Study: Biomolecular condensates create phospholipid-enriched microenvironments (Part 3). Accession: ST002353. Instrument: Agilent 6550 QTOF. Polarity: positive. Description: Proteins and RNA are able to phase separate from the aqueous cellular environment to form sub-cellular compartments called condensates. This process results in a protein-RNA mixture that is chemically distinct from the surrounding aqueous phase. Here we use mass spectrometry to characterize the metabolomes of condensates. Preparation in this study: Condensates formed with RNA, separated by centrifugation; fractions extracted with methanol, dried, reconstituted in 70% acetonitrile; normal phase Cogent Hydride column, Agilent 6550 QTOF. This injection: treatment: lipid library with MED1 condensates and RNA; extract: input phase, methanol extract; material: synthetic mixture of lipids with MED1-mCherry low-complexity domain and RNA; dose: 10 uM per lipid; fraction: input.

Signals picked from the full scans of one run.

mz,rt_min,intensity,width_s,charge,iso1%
173.092,10.49,5.6e4,21,-,-
210.134,10.50,5.8e5,6,1,11
228.269,10.50,9.3e4,7,-,-
299.106,10.50,8.7e4,9,-,-
253.191,10.50,7.7e4,6,-,-
139.123,10.50,5.8e4,10,-,-
239.176,10.52,2.4e5,6,1,16
316.212,10.52,1.9e5,7,1,18
366.164,10.52,1.7e5,5,-,-
187.108,10.52,1.3e5,6,-,-
338.182,10.52,9.9e4,6,1,21
352.227,10.52,7.6e4,7,-,-
125.107,10.52,6.3e4,8,-,-
225.073,10.52,5.8e4,6,-,-
60.055,10.54,2.0e5,7,-,-
118.086,10.54,1.7e5,10,-,-
226.191,10.54,9.4e4,6,-,-
122.082,10.55,1.2e6,8,1,5
352.148,10.55,6.8e5,9,1,13
122.094,10.55,6.7e5,4,1,8
302.197,10.55,1.3e5,8,1,15
219.134,10.55,9.8e4,5,-,-
143.118,10.55,9.4e4,6,-,-
762.333,10.55,5.2e4,6,-,-
192.160,10.57,5.3e5,6,1,11
258.116,10.57,7.8e4,6,-,-
682.184,10.60,8.7e4,7,1,25
351.152,10.62,7.8e5,11,-,-
315.081,10.63,1.0e6,9,1,11
202.181,10.65,1.1e6,7,1,11
623.136,10.65,6.4e5,11,1,23
331.046,10.65,3.5e5,11,1,11
953.173,10.65,7.5e4,8,1,34
915.227,10.67,2.5e5,11,1,35
192.175,10.75,5.8e4,8,-,-
247.092,10.85,7.2e4,23,-,-
293.101,10.87,2.4e7,26,1,21
160.060,10.87,3.7e5,20,1,7
132.065,10.88,1.3e5,20,-,-
235.093,10.98,3.6e6,6,1,8
331.045,10.98,1.5e5,7,-,-
276.217,11.02,9.7e4,10,-,-
187.072,11.10,1.3e6,10,1,8
249.108,11.15,1.9e5,10,1,12
118.086,11.16,2.5e5,41,1,6
177.087,11.26,1.6e5,10,-,-
384.772,11.26,9.3e4,10,2,52
384.215,11.30,6.7e4,10,1,23
352.154,11.33,5.6e4,132,-,-
294.205,11.36,8.6e4,23,-,-
243.184,11.38,1.2e5,9,2,31
485.359,11.38,7.7e4,10,1,28
158.154,11.40,6.7e4,37,-,-
368.255,11.59,7.2e4,148,-,-
351.152,11.63,3.5e5,136,-,-
243.184,11.71,8.9e4,12,2,29
191.103,11.76,1.2e5,10,-,-
428.216,11.76,7.9e4,11,1,21
370.164,11.78,4.2e6,10,1,14
448.141,11.78,2.0e5,10,1,20
335.233,11.99,4.8e4,181,-,-
59.059,12.03,3.0e5,172,-,-
148.097,12.03,4.7e4,11,-,-
177.087,12.06,1.1e6,9,1,7
189.087,12.07,1.5e5,301,-,-
365.167,12.09,2.8e5,138,-,-
351.228,12.09,2.5e5,180,1,22
205.118,12.21,8.4e4,10,-,-
129.066,12.60,5.5e5,19,1,7
369.240,12.77,1.7e5,170,-,-
383.254,12.77,1.3e5,182,-,-
314.136,13.08,6.7e4,11,-,-
224.128,13.12,3.2e5,27,-,-
194.117,13.31,6.1e4,18,-,-
106.086,13.71,1.1e5,13,-,-
321.130,13.98,1.1e6,321,1,14
399.072,14.01,3.5e5,25,1,20
398.075,14.03,8.5e4,25,-,-
385.091,14.44,6.2e4,195,-,-
292.114,14.55,1.2e5,321,-,-
258.111,14.80,1.1e6,11,1,9
336.088,14.80,1.2e5,12,1,17
307.115,15.10,1.5e7,213,-,-
293.173,15.10,7.7e5,339,-,-
308.118,15.61,1.8e6,198,-,-
237.112,15.75,1.9e5,282,-,-
174.076,15.75,6.9e4,206,-,-
309.119,15.76,3.1e5,202,-,-
118.122,15.88,6.6e4,21,-,-
351.152,16.43,8.0e4,40,1,18
315.081,16.46,3.5e6,45,1,10
329.097,16.57,5.7e6,48,1,11
365.167,16.66,1.5e5,40,-,-
314.096,16.66,1.0e5,44,-,-
343.112,16.79,5.9e5,49,1,14
369.239,16.94,3.0e5,55,-,-
370.242,17.00,7.0e4,55,-,-
346.010,17.47,1.2e5,41,1,15
367.992,17.48,6.8e4,44,1,14
351.002,17.91,5.7e4,55,-,-
268.999,17.98,3.3e5,58,-,-
337.062,18.00,2.1e5,144,-,-
104.992,18.03,4.7e5,85,-,-
186.996,18.03,3.9e5,71,1,5
381.026,18.06,5.9e4,89,-,-
359.044,18.08,1.1e5,119,-,-
299.162,18.20,8.9e4,133,-,-
64.015,18.31,1.1e5,128,-,-
315.157,18.33,1.1e5,132,1,20
247.131,18.38,1.3e5,132,1,15
351.078,18.41,7.7e4,143,-,-
347.183,18.57,2.7e5,145,-,-
348.187,18.64,5.4e4,147,-,-
333.168,18.79,2.7e5,66,1,19
367.094,19.09,7.7e4,183,-,-
344.115,19.10,9.9e4,86,-,-
343.112,19.17,6.8e5,92,-,-
331.101,19.42,1.3e5,98,-,-
329.097,19.52,6.5e6,99,-,-
330.100,19.57,7.2e5,100,-,-
314.096,19.57,1.1e5,93,-,-
315.081,19.85,3.9e6,111,1,10
317.085,19.90,7.6e4,112,1,10
295.103,20.56,5.1e4,200,-,-
294.101,20.69,2.7e5,200,-,-
293.099,20.79,2.4e6,198,-,-
351.151,21.30,2.6e5,156,-,-
366.169,21.64,9.0e4,232,-,-
365.167,21.78,5.7e5,301,-,-
160.059,22.03,4.8e4,327,-,-
369.239,22.81,9.0e5,398,1,21
313.982,23.12,9.2e4,167,-,-
307.114,23.54,1.2e7,298,1,12
322.132,23.54,1.7e5,330,1,18
292.113,23.64,1.1e5,257,-,-
174.075,23.72,5.9e4,291,-,-
321.129,23.74,1.3e6,330,-,-
235.091,24.65,1.1e5,156,-,-
351.150,24.75,6.9e4,91,-,-
315.079,25.12,8.4e5,75,1,11
309.205,25.19,9.9e4,241,-,-
312.189,25.21,6.7e4,392,-,-
325.201,25.29,4.2e5,423,-,-
221.116,25.29,4.1e5,237,-,-
161.095,25.29,1.5e5,169,-,-
237.220,25.31,1.3e5,209,-,-
223.204,25.34,1.7e5,263,-,-
299.160,25.34,6.2e4,43,1,21
222.119,25.34,6.0e4,244,-,-
310.233,25.36,5.2e4,66,-,-
225.148,25.37,5.1e5,424,1,15
277.180,25.37,3.1e5,184,1,19
294.178,25.37,1.2e5,434,-,-
203.105,25.37,1.2e5,170,-,-
247.129,25.37,5.4e4,43,1,15
311.185,25.39,3.4e5,400,-,-
326.203,25.39,9.6e4,413,-,-
295.203,25.39,7.2e4,269,-,-
294.205,25.41,3.2e5,423,-,-
310.201,25.41,1.4e5,180,-,-
347.181,25.41,4.7e4,41,-,-
251.236,25.42,2.1e5,231,-,-
219.136,25.42,6.2e4,269,-,-
302.196,25.44,4.8e4,429,1,21
283.201,25.72,3.2e5,51,1,17
59.059,25.75,1.3e6,285,1,2
351.227,25.75,6.4e5,46,1,22
383.254,25.75,6.2e5,324,1,22
335.232,25.75,4.3e5,26,1,20
343.222,25.77,5.1e4,20,1,24
170.128,25.79,1.2e6,6,1,9
265.177,25.79,2.0e5,6,1,15
118.085,25.79,1.2e5,334,-,-
111.091,25.79,6.8e4,5,1,8
130.158,25.80,1.0e5,3,1,10
156.112,25.80,7.7e4,4,-,-
115.122,25.80,7.2e4,3,-,-
315.136,25.80,6.3e4,10,1,17
359.084,25.80,5.1e4,6,1,14
363.156,25.80,4.9e4,8,1,18
370.250,25.84,2.3e5,11,-,-
371.249,25.84,6.0e4,341,1,20
251.232,25.92,4.0e5,24,-,-
223.200,25.92,3.8e5,24,-,-
203.101,25.92,2.2e5,24,-,-
309.207,25.94,1.9e5,17,-,-
237.216,25.97,2.5e5,24,-,-
209.185,25.97,1.3e5,24,1,16
291.190,25.97,6.0e4,24,-,-
165.085,25.97,5.8e4,24,-,-
329.098,25.99,1.3e6,17,1,12
277.182,25.99,5.8e5,17,-,-
251.238,25.99,4.0e5,17,1,19
161.097,25.99,2.7e5,17,1,12
237.223,25.99,2.5e5,17,1,18
343.112,25.99,1.7e5,17,-,-
209.191,25.99,1.4e5,17,1,17
302.198,25.99,1.1e5,17,1,18
253.145,25.99,7.1e4,17,-,-
265.181,25.99,6.4e4,17,-,-
165.092,25.99,5.8e4,17,1,14
209.154,25.99,4.9e4,17,-,-
238.138,26.00,6.3e4,24,-,-
269.133,26.00,5.1e4,24,-,-
329.091,26.02,1.3e6,24,-,-
277.175,26.02,5.6e5,24,-,-
309.201,26.02,2.0e5,24,-,-
222.115,26.02,1.2e5,24,-,-
235.171,26.04,4.0e5,17,-,-
279.161,26.04,7.8e4,17,-,-
343.106,26.05,1.8e5,24,-,-
149.024,26.09,8.0e4,17,1,9
278.178,26.10,1.1e5,24,-,-
253.138,26.10,6.9e4,24,-,-
294.201,26.12,5.6e5,24,-,-
235.164,26.12,4.0e5,24,-,-
310.198,26.12,2.4e5,24,-,-
330.094,26.12,1.6e5,24,-,-
302.191,26.12,1.2e5,24,-,-
209.112,26.17,1.1e5,24,-,-
249.103,26.17,7.3e4,24,-,-
161.091,26.20,2.6e5,24,-,-
294.097,26.20,1.9e5,24,1,18
219.132,26.20,1.5e5,24,-,-
149.018,26.20,8.4e4,24,1,9
169.081,26.20,7.7e4,24,-,-
236.167,26.20,7.2e4,27,-,-
225.144,26.22,1.3e6,24,-,-
311.182,26.22,9.0e5,24,-,-
294.174,26.22,2.7e5,24,-,-
310.230,26.22,1.1e5,24,-,-
238.111,26.22,7.4e4,24,-,-
224.203,26.22,6.8e4,24,-,-
257.170,26.22,5.7e4,24,-,-
255.118,26.22,4.8e4,24,-,-
165.049,26.22,4.8e4,24,-,-
329.098,26.27,1.2e6,137,1,12
343.112,26.27,1.8e5,137,1,14
224.210,26.27,6.8e4,137,-,-
165.092,26.27,5.8e4,137,-,-
222.122,26.28,1.3e5,137,-,-
118.087,26.28,6.6e4,137,-,-
310.204,26.30,2.5e5,137,-,-
278.185,26.35,1.2e5,137,-,-
277.182,26.40,6.0e5,137,-,-
294.208,26.40,5.7e5,137,-,-
251.239,26.40,3.9e5,137,1,20
223.207,26.40,3.8e5,137,-,-
310.236,26.40,1.2e5,137,-,-
302.198,26.40,1.2e5,137,-,-
279.161,26.40,8.2e4,137,-,-
169.087,26.40,8.1e4,137,-,-
249.110,26.40,7.7e4,137,-,-
239.165,26.40,7.3e4,137,-,-
238.144,26.40,6.6e4,137,-,-
291.197,26.40,5.9e4,137,-,-
161.097,26.42,2.7e5,137,-,-
257.176,26.42,6.1e4,137,-,-
312.191,26.45,1.9e5,137,-,-
238.117,26.45,8.1e4,137,-,-
219.139,26.48,1.5e5,137,-,-
149.024,26.48,9.1e4,137,-,-
203.108,26.50,2.3e5,137,-,-
309.207,26.50,2.0e5,137,-,-
295.203,26.50,1.3e5,131,-,-
265.181,26.50,6.7e4,137,-,-
225.151,26.52,1.4e6,137,1,14
325.203,26.52,9.6e5,137,1,23
237.114,26.52,5.2e5,137,-,-
293.177,26.53,1.4e6,137,1,20
311.188,26.53,9.6e5,137,-,-
221.119,26.53,8.2e5,137,-,-
235.171,26.53,4.2e5,137,1,17
237.223,26.53,2.5e5,137,-,-
209.191,26.53,1.4e5,137,-,-
253.145,26.53,7.2e4,137,-,-
165.056,26.63,5.0e4,137,-,-
269.140,26.65,5.6e4,137,-,-
115.040,26.65,5.1e4,137,-,-
263.237,26.75,4.9e4,137,-,-
209.118,27.13,1.2e5,137,-,-
209.154,27.34,5.5e4,137,-,-
311.182,27.36,8.9e5,8,-,-
294.201,27.36,5.2e5,8,-,-
294.174,27.36,2.6e5,8,-,-
322.128,27.36,1.7e5,8,-,-
209.112,27.36,1.1e5,8,-,-
279.155,27.36,7.3e4,8,1,19
118.081,27.36,6.4e4,8,-,-
265.175,27.36,6.0e4,8,-,-
291.190,27.36,5.4e4,8,-,-
209.148,27.36,5.2e4,8,-,-
165.086,27.36,5.0e4,8,-,-
351.223,27.36,4.9e4,8,-,-
325.197,27.38,9.2e5,8,1,22
251.232,27.38,3.6e5,8,-,-
315.075,27.38,2.9e5,8,-,-
310.198,27.38,2.2e5,8,-,-
203.101,27.38,2.1e5,8,-,-
309.201,27.38,1.8e5,8,-,-
309.114,27.38,1.6e5,8,-,-
209.185,27.38,1.3e5,8,-,-
330.094,27.38,1.2e5,8,1,19
295.197,27.38,1.2e5,8,-,-
222.115,27.38,1.2e5,8,-,-
310.230,27.38,1.1e5,8,-,-
278.178,27.38,1.0e5,8,-,-
197.148,27.38,8.3e4,8,-,-
253.138,27.38,7.0e4,8,-,-
238.138,27.38,5.6e4,8,-,-
307.110,27.43,8.0e6,8,-,-
293.094,27.43,2.2e6,8,-,-
225.144,27.43,1.3e6,8,-,-
293.171,27.43,1.3e6,8,-,-
321.125,27.43,1.3e6,8,-,-
329.092,27.43,1.0e6,8,-,-
237.108,27.43,5.0e5,8,-,-
237.216,27.43,2.2e5,8,-,-
235.088,27.43,1.5e5,8,-,-
302.191,27.43,1.0e5,8,-,-
252.235,27.43,6.6e4,8,-,-
224.203,27.43,6.4e4,8,-,-
263.231,27.43,4.9e4,8,-,-
295.098,27.43,4.7e4,8,-,-
160.061,27.80,5.0e4,137,-,-
308.112,28.04,9.4e5,11,1,18
311.181,28.04,8.6e5,11,1,19
315.075,28.04,2.9e5,11,1,12
309.201,28.04,1.8e5,11,-,-
343.106,28.04,1.3e5,11,-,-
209.184,28.04,1.3e5,11,-,-
197.148,28.04,8.9e4,11,1,14
253.138,28.04,6.9e4,11,-,-
249.103,28.04,6.7e4,11,-,-
293.170,28.07,1.3e6,11,1,19
321.125,28.07,1.3e6,11,-,-
329.091,28.07,9.3e5,11,-,-
325.197,28.07,9.0e5,11,-,-
221.112,28.07,7.3e5,11,1,15
294.201,28.07,5.2e5,11,-,-
277.175,28.07,5.1e5,11,1,19
251.232,28.07,3.4e5,11,1,19
161.091,28.07,2.2e5,11,1,14
237.216,28.07,2.2e5,11,-,-
235.088,28.07,1.5e5,11,-,-
169.080,28.07,7.2e4,11,-,-
118.081,28.07,6.3e4,11,-,-
292.109,28.07,6.3e4,11,-,-
238.138,28.07,5.3e4,11,-,-
209.147,28.07,5.3e4,11,-,-
291.190,28.07,5.0e4,11,1,23
165.085,28.07,4.7e4,11,-,-
223.200,28.09,3.6e5,11,-,-
203.101,28.09,2.0e5,11,-,-
160.055,28.09,4.8e4,11,-,-
149.018,28.14,8.4e4,11,-,-
322.134,28.20,1.7e5,137,-,-
235.094,28.25,1.6e5,137,1,11
307.116,28.30,8.4e6,137,1,11
321.131,28.30,1.3e6,137,-,-
315.082,28.43,3.0e5,137,-,-
225.144,28.45,1.2e6,10,-,-
325.197,28.45,8.8e5,10,-,-
237.107,28.45,4.9e5,10,-,-
169.081,28.45,7.4e4,10,-,-
239.158,28.45,6.8e4,10,-,-
249.103,28.45,6.7e4,10,-,-
252.235,28.45,6.2e4,10,-,-
118.081,28.45,6.1e4,10,-,-
224.203,28.45,6.1e4,10,-,-
59.055,28.45,6.0e4,10,-,-
295.098,28.45,5.5e4,10,-,-
294.201,28.50,5.0e5,10,-,-
223.200,28.50,3.5e5,10,-,-
330.094,28.50,1.1e5,10,-,-
253.138,28.50,6.2e4,10,1,18
236.167,28.50,6.2e4,10,-,-
209.185,28.55,1.2e5,10,-,-
278.178,28.55,9.6e4,10,-,-
